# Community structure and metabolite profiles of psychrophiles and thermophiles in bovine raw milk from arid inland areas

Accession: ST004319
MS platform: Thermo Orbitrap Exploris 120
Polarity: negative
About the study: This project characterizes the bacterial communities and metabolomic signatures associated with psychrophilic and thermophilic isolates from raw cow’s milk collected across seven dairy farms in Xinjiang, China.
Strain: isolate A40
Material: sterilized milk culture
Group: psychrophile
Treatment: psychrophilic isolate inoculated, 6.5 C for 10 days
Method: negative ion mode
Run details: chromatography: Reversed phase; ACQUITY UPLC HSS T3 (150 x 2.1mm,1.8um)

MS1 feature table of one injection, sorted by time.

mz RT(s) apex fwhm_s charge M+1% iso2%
241.1454 293 1.8e4 3 - - -
417.3237 293 1.4e4 2 - - -
227.1660 293 1.3e4 14 - - -
212.1046 293 1.1e4 6 - - -
182.9893 293 1.0e4 6 - - -
313.2397 294 1.4e5 3 1 19 -
183.0054 294 1.6e4 27 - - -
372.8095 294 1.3e4 5 - - -
194.9178 294 3.2e4 4 - - -
443.0899 294 1.2e4 2 - - -
272.9620 294 1.2e4 12 - - -
341.1802 294 3.0e4 9 - - -
327.1645 294 1.8e4 4 - - -
171.0669 294 1.6e4 13 - - -
238.0843 294 1.1e4 11 - - -
271.1562 294 1.0e4 4 - - -
474.9686 295 1.2e5 2 1 14 -
202.0517 295 2.0e4 2 - - -
423.2168 295 1.4e4 6 - - -
346.9754 295 1.4e4 3 - - -
500.0588 295 1.4e4 8 - - -
124.9886 295 1.3e4 7 - - -
651.1239 295 1.6e4 3 - - -
249.1507 295 1.5e4 3 - - -
195.9154 295 1.0e4 5 - - -
213.0962 295 1.4e5 2 1 14 -
715.1366 295 5.3e4 2 1 27 -
437.1984 295 3.2e4 2 - - -
329.0680 295 2.0e4 3 - - -
416.9793 295 1.3e4 2 - - -
791.3378 296 6.9e4 2 1 42 -
374.2563 296 3.2e4 3 - - -
642.0956 296 1.1e4 4 - - -
131.0913 296 1.1e4 6 - - -
151.0618 296 1.0e4 4 - - -
118.9274 296 7.0e4 2 - - -
277.1456 296 6.9e4 2 1 21 -
387.9712 296 1.3e4 4 - - -
195.9008 296 1.2e4 3 - - -
805.5823 296 1.1e4 4 - - -
126.0315 297 1.2e4 14 - - -
299.0573 297 1.2e4 2 - - -
377.0715 297 1.1e4 2 - - -
556.0001 297 1.1e4 4 - - -
339.0410 297 7.3e4 2 1 13 -
375.0223 297 1.8e4 1 - - -
462.1003 297 1.5e4 2 - - -
645.3414 297 1.5e4 1 - - -
290.9348 297 1.3e4 2 - - -
150.9986 297 1.2e4 5 - - -
545.1228 297 2.3e4 2 - - -
593.1406 297 2.1e4 4 - - -
339.1646 297 1.4e4 8 - - -
103.0042 297 1.1e4 30 - - -
159.9397 297 1.1e4 7 - - -
607.0290 298 3.5e4 2 - - -
180.0310 298 1.1e4 4 - - -
241.1819 298 1.1e4 2 - - -
314.9401 298 7.3e4 2 1 21 89
570.0993 298 1.6e4 2 - - -
425.1985 298 2.9e4 4 - - -
165.0564 298 2.7e4 4 - - -
318.9340 298 2.6e4 2 - - -
327.1649 298 1.8e4 2 - - -
142.9295 298 1.2e4 8 - - -
177.0563 298 1.1e4 4 - - -
118.9274 299 7.9e4 3 - - -
453.1936 299 1.9e4 3 - - -
439.2142 299 2.1e5 3 1 27 6
297.1180 299 1.9e4 1 - - -
318.8178 299 1.1e4 7 - - -
353.0147 299 1.1e4 4 - - -
453.2300 299 2.8e4 3 - - -
268.8694 299 2.0e4 27 - - -
260.9426 299 1.4e4 5 - - -
274.8817 299 4.8e4 48 - - -
251.1663 299 2.8e4 4 - - -
194.9181 299 2.7e4 6 - - -
355.1956 300 2.8e4 4 - - -
267.1610 300 1.7e4 2 - - -
234.8730 300 1.0e4 4 - - -
297.1636 300 2.5e4 2 - - -
117.9264 300 1.1e4 15 - - -
455.2092 301 1.6e4 7 - - -
388.9205 301 8.2e4 2 - - -
386.9236 301 5.9e4 2 - - -
390.9172 301 4.8e4 2 - - -
471.0407 301 2.2e4 2 - - -
297.2082 301 1.4e4 6 - - -
197.0225 301 1.2e4 18 - - -
169.0877 301 1.1e4 5 - - -
179.9944 301 1.0e4 4 - - -
193.9116 301 1.5e4 37 - - -
200.8816 301 1.5e4 28 - - -
235.9962 301 1.4e4 5 - - -
118.9667 301 1.2e4 3 - - -
124.9886 301 1.1e4 5 - - -
434.8732 301 1.1e4 3 - - -
386.9550 301 1.0e4 4 - - -
152.0359 302 1.1e5 5 1 11 -
779.1489 302 3.6e4 2 1 30 -
715.1363 302 1.5e4 5 - - -
298.2481 302 1.4e4 17 - - -
335.2242 302 1.3e4 3 - - -
241.1818 302 1.2e4 4 - - -
451.1779 302 1.2e4 2 - - -
422.1704 302 1.2e4 3 - - -
294.8861 302 1.2e4 4 - - -
392.9143 302 1.1e4 2 - - -
159.8925 302 1.1e4 5 - - -
139.9994 302 1.0e4 7 - - -
350.8980 302 1.1e5 2 1 18 53
129.0562 302 1.0e5 7 - - -
348.9009 302 7.4e4 2 1 20 -
116.9345 302 2.2e4 6 - - -
143.0719 302 1.2e4 4 - - -
199.0983 302 1.2e4 7 - - -
193.0513 302 1.0e4 3 - - -
494.9712 302 2.5e4 2 - - -
421.1671 302 2.3e4 5 - - -
309.2083 302 1.3e4 20 - - -
146.9659 302 1.3e4 12 - - -
337.7977 302 1.2e4 11 - - -
354.8920 302 1.2e4 1 - - -
187.1095 302 1.0e4 13 - - -
340.7972 302 1.9e4 37 - - -
397.2034 302 1.9e4 6 - - -
402.9303 302 1.6e4 26 - - -
166.9250 302 1.3e4 6 - - -
315.2555 302 1.3e4 5 - - -
196.9108 303 6.2e4 49 - - -
235.9544 303 1.8e4 30 - - -
138.9712 303 1.2e4 15 - - -
344.9078 303 1.0e4 4 - - -
100.9264 303 1.3e4 18 - - -
291.1614 303 2.4e4 6 - - -
338.7963 303 1.4e4 25 - - -
830.5942 303 1.4e4 6 - - -
133.0512 303 1.1e4 4 - - -
170.9941 303 1.1e4 10 - - -
123.9025 304 9.7e4 13 - - -
129.0562 304 9.1e4 2 - - -
164.9279 304 3.1e4 36 - - -
341.1802 304 2.5e4 4 - - -
185.0098 304 1.0e4 17 - - -
382.1340 304 5.4e4 2 1 31 -
243.1975 304 1.9e4 9 - - -
201.1139 304 1.4e4 23 - - -
154.9662 304 1.0e4 2 - - -
315.0412 304 3.3e4 2 - - -
377.0714 304 1.4e4 2 - - -
327.2553 304 1.4e4 12 - - -
383.1902 304 1.3e4 6 - - -
167.0356 304 1.1e4 10 - - -
178.9038 304 1.1e4 2 - - -
457.1884 304 1.0e4 3 - - -
123.0093 304 1.0e4 3 - - -
657.1531 305 3.2e4 3 - - -
257.0354 305 3.0e4 2 - - -
103.0406 305 1.3e4 6 - - -
161.0364 305 1.3e4 4 - - -
233.1555 305 1.1e4 5 - - -
441.1047 305 1.1e4 4 - - -
277.1456 305 1.8e5 3 1 23 -
249.1506 305 1.3e5 2 1 15 -
194.8942 305 2.4e4 2 - - -
607.0292 305 2.0e4 2 - - -
173.8294 305 1.3e4 4 - - -
281.1768 305 1.1e4 4 - - -
263.1663 305 8.6e4 2 1 21 -
709.0607 305 1.7e4 1 - - -
387.9713 305 1.2e4 8 - - -
127.0519 305 1.1e4 2 - - -
118.9274 305 8.9e4 3 - - -
609.1357 305 4.1e4 3 - - -
158.9941 305 1.5e4 25 - - -
158.0101 305 1.3e4 6 - - -
543.1065 305 1.2e4 4 - - -
319.1926 305 1.1e4 3 - - -
194.9240 305 1.0e4 6 - - -
877.3749 306 5.3e4 2 1 46 -
260.9719 306 1.1e4 4 - - -
614.9671 306 1.1e4 1 - - -
271.1209 306 1.1e4 9 - - -
431.3393 306 1.8e4 3 - - -
178.9496 306 1.2e4 3 - - -
294.8428 306 1.1e4 15 - - -
238.0842 306 1.1e4 5 - - -
114.9350 306 1.3e5 1 - - -
176.8956 306 3.8e4 56 - - -
288.0676 306 2.0e4 3 - - -
540.3328 306 1.3e4 3 - - -
170.0182 307 1.6e4 35 - - -
406.0038 307 1.3e4 1 - - -
348.9721 307 1.2e4 2 - - -
214.8335 307 1.1e4 15 - - -
127.0042 307 1.1e4 14 - - -
125.0361 307 1.1e4 3 - - -
118.9273 307 8.9e4 2 - - -
210.9324 307 2.6e4 51 - - -
347.9902 307 2.2e4 3 - - -
325.2033 307 1.2e4 5 - - -
174.9617 307 1.1e4 9 - - -
439.1778 307 1.1e4 2 - - -
209.0098 307 1.1e4 3 - - -
571.1157 307 4.4e4 3 - - -
671.0418 307 3.9e4 3 1 33 -
453.1933 307 1.7e4 3 - - -
478.9600 307 1.3e4 5 - - -
301.2033 307 1.2e4 2 - - -
159.8926 307 1.1e4 2 - - -
184.9733 307 1.5e4 23 - - -
413.1983 307 1.2e4 6 - - -
561.0253 307 1.1e4 8 - - -
116.0722 308 6.1e4 36 - - -
843.1611 308 2.8e4 3 - - -
238.8926 308 1.6e4 19 - - -
318.8178 308 1.3e4 4 - - -
277.1820 308 1.3e4 1 - - -
212.1046 308 1.3e4 11 - - -
274.9698 308 1.1e4 3 - - -
127.8978 308 2.3e4 20 - - -
358.2247 308 1.8e4 4 - - -
164.0723 308 1.8e4 24 - - -
353.1804 308 1.7e4 8 - - -
779.1480 308 1.6e4 4 - - -
372.8095 308 1.5e4 12 - - -
235.0984 308 1.4e4 1 - - -
274.8911 308 1.4e4 1 - - -
491.3623 308 1.4e4 2 - - -
778.5628 308 1.3e4 4 - - -
241.0337 308 1.3e4 11 - - -
463.0969 308 1.7e4 3 - - -
403.3078 308 1.3e4 20 - - -
405.2326 308 1.2e4 6 - - -
195.9006 308 1.1e4 8 - - -
423.1828 309 2.8e4 3 - - -
194.9182 309 2.5e4 14 - - -
230.9869 309 1.3e4 5 - - -
193.0513 309 1.1e4 2 - - -
142.9992 309 1.1e4 6 - - -
251.1661 309 1.0e4 2 - - -
195.1397 309 1.6e5 3 1 16 -
154.9992 309 2.2e4 20 - - -
168.1400 309 1.7e4 2 - - -
348.9009 309 1.0e4 3 - - -
259.1672 309 5.1e4 2 - - -
333.2083 309 1.7e4 8 - - -
291.1104 309 1.4e4 2 - - -
283.1383 309 1.3e4 3 - - -
226.0659 309 1.1e4 3 - - -
845.6789 309 1.1e4 5 - - -
317.1406 309 3.8e4 2 - - -
103.0041 309 1.3e4 5 - - -
170.9940 310 1.4e4 4 - - -
466.0306 310 1.3e4 4 - - -
223.0291 310 1.8e4 4 - - -
173.8293 310 1.8e4 6 - - -
114.0201 310 1.5e4 21 - - -
272.9814 310 1.3e4 6 - - -
600.0463 310 1.3e4 2 - - -
151.0618 310 1.2e4 2 - - -
272.9620 310 1.1e4 14 - - -
216.9949 310 2.0e4 2 - - -
757.1842 310 1.6e4 1 - - -
180.0309 310 1.4e4 4 - - -
440.2172 310 1.2e4 2 - - -
311.2239 311 5.2e4 5 - - -
754.2452 311 3.6e4 3 - - -
385.1336 311 2.8e4 3 - - -
453.1936 311 2.3e4 4 - - -
212.0571 311 2.1e4 2 - - -
321.1849 311 1.5e4 2 - - -
653.1644 311 1.3e4 4 - - -
111.0456 311 1.3e4 12 - - -
136.8993 311 1.1e4 4 - - -
476.0376 311 1.1e4 2 - - -
594.3090 311 2.1e5 2 1 34 29
621.3277 311 9.2e4 2 1 33 -
208.9354 311 6.7e4 65 - - -
122.0253 311 5.4e4 212 - - -
672.3232 311 2.3e4 2 - - -
732.3854 311 2.2e4 2 - - -
688.2911 311 1.5e4 2 - - -
139.9994 311 1.4e4 4 - - -
238.0841 311 1.2e4 3 - - -
197.9104 311 1.1e4 5 - - -
191.0569 311 1.1e4 5 - - -
425.1984 311 1.0e5 4 1 30 -
657.1535 311 1.4e4 2 - - -
361.0820 311 1.3e4 4 - - -
821.0897 311 1.2e4 1 - - -
143.0719 311 1.1e4 2 - - -
157.0875 311 1.0e4 2 - - -
101.0249 312 9.3e4 17 - - -
721.1652 312 4.0e4 2 - - -
374.2560 312 3.5e4 3 - - -
455.2093 312 2.3e4 2 - - -
656.3019 312 1.4e4 1 - - -
755.2480 312 1.2e4 2 - - -
140.0359 312 1.1e4 7 - - -
327.0920 312 1.9e4 2 - - -
115.0042 312 1.8e4 17 - - -
309.9939 312 1.7e4 8 - - -
330.9202 312 1.3e4 24 - - -
399.2765 312 1.3e4 12 - - -
131.0912 312 1.2e4 3 - - -
641.2705 312 1.1e4 1 - - -
673.1480 312 6.2e4 2 1 18 -
544.9684 312 3.3e4 2 - - -
773.0729 312 2.4e4 1 - - -
421.1669 312 2.0e4 3 - - -
112.0409 312 1.6e4 3 - - -
214.8335 312 1.4e4 2 - - -
201.0352 312 1.1e4 3 - - -
187.1093 312 1.1e4 2 - - -
319.0596 312 1.1e4 2 - - -
240.8716 312 1.1e4 4 - - -
312.0961 312 1.6e4 10 - - -
236.9800 312 1.5e4 7 - - -
340.9593 312 1.4e4 18 - - -
369.3384 312 1.3e4 2 - - -
375.2762 312 1.1e4 5 - - -
258.9561 312 1.0e4 2 - - -
213.0962 313 6.8e4 2 - - -
907.1738 313 2.5e4 3 - - -
137.9871 313 1.0e4 9 - - -
216.9452 313 1.0e4 3 - - -
139.0042 313 1.9e4 16 - - -
196.8860 313 1.4e4 6 - - -
159.8926 313 1.1e4 4 - - -
334.0516 313 1.0e4 5 - - -
419.0520 313 2.9e4 23 - - -
276.9201 313 1.7e4 7 - - -
647.4683 313 1.6e4 5 - - -
320.9709 313 1.3e4 21 - - -
843.1611 314 1.9e4 3 - - -
393.2690 314 1.1e4 3 - - -
748.5728 314 1.1e4 4 - - -
674.4860 314 1.1e4 3 - - -
534.1406 314 1.0e4 1 - - -
305.0830 314 2.0e5 2 1 21 -
421.1073 314 9.4e4 2 1 21 38
355.1951 314 2.7e4 3 - - -
114.0565 314 2.3e4 24 - - -
182.0102 314 1.8e4 17 - - -
816.5786 314 1.1e4 2 - - -
212.8355 314 1.1e4 6 - - -
259.0002 314 1.1e4 3 - - -
554.9994 314 3.2e4 23 - - -
571.1152 314 2.3e4 5 - - -
241.1817 314 2.3e4 6 - - -
244.9983 314 1.3e4 5 - - -
169.0878 314 1.0e4 1 - - -
141.0199 315 1.7e4 5 - - -
440.2171 315 1.6e4 4 - - -
185.0099 315 1.4e4 5 - - -
158.0101 315 1.2e4 4 - - -
321.2212 315 1.2e5 3 1 23 -
421.1468 315 2.4e4 2 - - -
307.1595 315 3.2e4 2 - - -
671.0413 315 1.7e4 6 - - -
144.9163 315 1.6e4 8 - - -
194.9892 315 1.1e4 6 - - -
439.2147 315 5.5e4 3 - - -
735.0538 315 3.1e4 3 - - -
500.0575 315 2.2e4 15 - - -
427.0341 315 1.6e4 4 - - -
437.1983 316 2.0e5 3 1 33 -
673.3715 316 2.0e4 2 - - -
698.1244 316 1.6e4 2 - - -
303.1151 316 1.0e4 1 - - -
635.1279 316 5.4e4 2 - - -
963.4112 316 3.2e4 2 1 44 -
404.9817 316 1.4e4 13 - - -
272.9813 316 1.3e4 2 - - -
196.8862 316 1.3e4 3 - - -
214.8335 316 1.3e4 5 - - -
447.2203 316 1.3e4 3 - - -
208.0550 316 1.2e4 9 - - -
294.8428 316 1.1e4 4 - - -
197.0225 316 1.0e4 5 - - -
139.9995 316 1.0e4 2 - - -
155.0105 316 2.4e4 3 - - -
137.9872 316 1.6e4 4 - - -
387.9711 316 1.5e4 3 - - -
156.0672 316 1.4e4 5 - - -
586.0837 316 1.4e4 2 - - -
582.0356 316 1.2e4 8 - - -
324.1650 317 4.8e4 2 - - -
164.0359 317 2.0e4 16 - - -
658.0148 317 1.3e4 6 - - -
387.2877 317 1.0e5 3 - - -
297.0410 317 2.4e4 1 - - -
357.1024 317 2.2e4 2 - - -
229.1817 317 2.0e4 2 - - -
257.1768 317 1.9e4 3 - - -
193.0360 317 1.9e4 17 - - -
382.9891 317 1.6e4 4 - - -
427.2150 317 2.0e4 3 - - -
